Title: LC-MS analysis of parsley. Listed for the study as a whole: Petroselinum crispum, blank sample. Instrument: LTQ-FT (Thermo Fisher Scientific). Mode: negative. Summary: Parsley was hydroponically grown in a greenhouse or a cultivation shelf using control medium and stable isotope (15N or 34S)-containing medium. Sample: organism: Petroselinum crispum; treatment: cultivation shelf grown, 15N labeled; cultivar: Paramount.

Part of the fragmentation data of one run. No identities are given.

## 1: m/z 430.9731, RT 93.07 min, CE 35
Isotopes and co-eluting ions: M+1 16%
strong (>30%): 168.955 269.165 281.079 412.376 413.293
medium (5-30%): 230.980 238.052 261.222 267.272 284.215 334.372 341.421 355.369 384.294 385.180 386.178 395.370 398.261 403.398 415.333
weak (<5%): 155.056 285.017 386.846 401.157

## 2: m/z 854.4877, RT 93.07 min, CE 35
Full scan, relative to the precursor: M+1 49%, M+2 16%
strong (>30%): 808.450 809.490
medium (5-30%): 478.275 479.239 524.227 525.330 542.290 734.394 758.428 759.632 811.714 819.645 837.406
weak (<5%): 810.605 818.551 822.834

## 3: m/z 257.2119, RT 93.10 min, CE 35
strong (>30%): 195.038 213.078 239.047
medium (5-30%): 123.877 156.029 173.103 181.234 197.110 201.163 215.077 220.970 239.991
weak (<5%): 229.124

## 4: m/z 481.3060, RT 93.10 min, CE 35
strong (>30%): 255.271
medium (5-30%): 225.051 435.151
weak (<5%): 463.293

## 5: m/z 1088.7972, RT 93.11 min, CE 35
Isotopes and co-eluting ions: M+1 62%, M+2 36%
strong (>30%): 1043.765
medium (5-30%): 421.166 600.483 713.706 740.785 741.809 758.452 759.662 831.365 836.399 884.367 1008.969 1029.140 1042.516 1071.558
weak (<5%): 837.563 955.385

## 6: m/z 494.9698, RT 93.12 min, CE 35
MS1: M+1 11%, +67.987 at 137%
strong (>30%): 431.139
medium (5-30%): 456.256 458.003 476.419 479.364
weak (<5%): 459.142

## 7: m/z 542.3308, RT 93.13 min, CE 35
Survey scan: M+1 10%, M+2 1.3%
strong (>30%): 482.483
medium (5-30%): 481.542

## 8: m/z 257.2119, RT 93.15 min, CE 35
strong (>30%): 211.196 239.155
medium (5-30%): 157.174 172.900 189.030 213.256 241.229 242.251
weak (<5%): 94.967 239.911

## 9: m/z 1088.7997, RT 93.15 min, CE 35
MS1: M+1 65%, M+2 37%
strong (>30%): 460.958 713.311 782.753 789.480 790.960 831.547 835.486 837.665 1043.391 1044.195 1057.583 1073.958 1075.806
medium (5-30%): 441.187 501.423 625.292 741.726 759.174 759.830 833.170 836.909 1027.638

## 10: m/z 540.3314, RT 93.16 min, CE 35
strong (>30%): 480.300
medium (5-30%): 243.169 447.856 452.309 461.307 475.884 494.417 495.395
weak (<5%): 329.394

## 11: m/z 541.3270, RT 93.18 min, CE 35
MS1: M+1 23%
strong (>30%): 482.490
medium (5-30%): 481.525

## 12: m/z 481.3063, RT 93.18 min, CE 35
strong (>30%): 255.265
weak (<5%): 435.327

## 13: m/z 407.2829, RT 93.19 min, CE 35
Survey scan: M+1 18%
strong (>30%): 389.378
medium (5-30%): 343.307

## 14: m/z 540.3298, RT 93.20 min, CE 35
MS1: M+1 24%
strong (>30%): 480.438 495.334
medium (5-30%): 335.000 351.370 381.082 461.293 481.405 496.102 522.278
weak (<5%): 470.457 489.268 523.622 534.068

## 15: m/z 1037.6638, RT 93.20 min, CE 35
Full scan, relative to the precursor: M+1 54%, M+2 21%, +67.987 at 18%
strong (>30%): 933.020 1019.440 1034.816
medium (5-30%): 558.593 617.365 789.612 872.886 877.582 903.764 976.938 979.569 990.840

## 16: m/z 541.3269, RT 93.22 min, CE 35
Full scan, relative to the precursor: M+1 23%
strong (>30%): 482.370
medium (5-30%): 481.520

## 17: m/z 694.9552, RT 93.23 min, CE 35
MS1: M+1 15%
strong (>30%): 631.035

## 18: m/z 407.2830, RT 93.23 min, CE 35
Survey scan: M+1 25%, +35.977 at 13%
strong (>30%): 389.328
medium (5-30%): 343.396

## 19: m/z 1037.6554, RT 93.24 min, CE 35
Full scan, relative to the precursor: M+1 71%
strong (>30%): 706.718 961.992 976.570 992.928 993.852 1019.509
medium (5-30%): 563.846 705.743 801.834 1001.816

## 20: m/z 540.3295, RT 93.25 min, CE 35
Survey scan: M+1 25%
strong (>30%): 480.219 494.395 522.236
medium (5-30%): 450.271 486.724 495.546 496.779 504.419 509.505 518.535 521.249 523.344 534.900

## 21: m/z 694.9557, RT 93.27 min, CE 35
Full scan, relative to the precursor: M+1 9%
strong (>30%): 631.062

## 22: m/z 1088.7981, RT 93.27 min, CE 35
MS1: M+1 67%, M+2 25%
strong (>30%): 1043.688
medium (5-30%): 519.766 592.120 603.493 712.647 713.761 726.397 741.707 759.123 772.898 790.606 836.028 1045.518

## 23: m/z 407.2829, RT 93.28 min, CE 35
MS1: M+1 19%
strong (>30%): 389.428
medium (5-30%): 343.339

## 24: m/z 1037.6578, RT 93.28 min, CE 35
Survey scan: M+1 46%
strong (>30%): 425.108 629.625 693.914 825.476 848.061 908.968 1019.502
medium (5-30%): 689.206 774.594 799.255 879.704 976.000

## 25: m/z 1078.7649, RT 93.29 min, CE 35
strong (>30%): 750.615
medium (5-30%): 748.526 749.582 778.579

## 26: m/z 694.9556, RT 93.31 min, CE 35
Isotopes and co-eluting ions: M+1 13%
strong (>30%): 631.008

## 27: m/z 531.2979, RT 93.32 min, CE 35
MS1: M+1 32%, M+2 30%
strong (>30%): 481.432
medium (5-30%): 281.219 495.411 496.247 513.434
weak (<5%): 257.865 494.485

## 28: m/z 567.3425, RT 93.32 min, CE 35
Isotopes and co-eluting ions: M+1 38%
strong (>30%): 507.400
medium (5-30%): 523.475 549.654
weak (<5%): 499.280

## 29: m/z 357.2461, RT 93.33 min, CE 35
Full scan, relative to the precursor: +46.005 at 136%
strong (>30%): 339.337
medium (5-30%): 257.035 271.281 285.169 313.138 323.234 341.217
weak (<5%): 215.054 243.073 315.354

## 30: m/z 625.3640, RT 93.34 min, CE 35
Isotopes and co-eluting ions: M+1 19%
strong (>30%): 481.362
medium (5-30%): 343.074 365.244 369.379 482.372 487.447 541.462 561.431 565.081 579.163 581.059 583.503 598.504 606.377 607.477
weak (<5%): 428.279 429.416 457.132 546.466
